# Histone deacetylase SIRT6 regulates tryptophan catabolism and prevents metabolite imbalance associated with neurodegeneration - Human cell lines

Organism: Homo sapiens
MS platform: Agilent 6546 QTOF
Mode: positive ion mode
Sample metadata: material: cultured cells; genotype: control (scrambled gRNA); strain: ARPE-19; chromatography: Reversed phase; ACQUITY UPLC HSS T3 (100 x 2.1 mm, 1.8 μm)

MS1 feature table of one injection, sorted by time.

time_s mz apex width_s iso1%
423 949.448 3.1e4 5 90
424 934.032 5.7e4 6 160
424 875.461 4.7e4 11 -
424 222.079 4.4e4 5 -
424 949.877 4.2e4 8 -
424 875.893 3.9e4 10 69
424 949.730 3.0e4 9 -
424 878.937 2.8e4 8 151
424 676.584 2.2e4 5 -
424 949.584 2.2e4 5 -
424 764.033 2.1e4 9 -
424 893.042 1.9e4 8 -
424 893.472 1.9e4 5 -
426 872.893 8.6e4 11 -
426 870.671 7.6e4 6 -
426 538.780 6.6e4 5 -
426 872.749 6.2e4 14 -
426 538.529 6.2e4 5 63
426 676.918 5.1e4 5 75
426 431.226 4.7e4 5 -
426 366.162 4.3e4 8 -
426 753.806 4.1e4 10 -
426 431.025 4.1e4 5 -
426 344.181 4.1e4 6 -
426 875.604 4.0e4 13 -
426 676.808 4.0e4 6 85
426 879.104 3.9e4 9 92
426 950.021 3.9e4 8 -
426 753.947 3.8e4 9 -
426 877.745 3.8e4 6 -
426 950.165 3.8e4 8 -
426 875.748 3.8e4 13 -
426 676.696 3.6e4 6 123
426 950.307 3.1e4 8 -
426 712.369 3.1e4 10 -
426 753.519 2.8e4 8 -
426 842.441 2.3e4 9 76
426 842.606 2.2e4 6 -
426 722.379 2.2e4 6 -
426 950.594 2.2e4 6 -
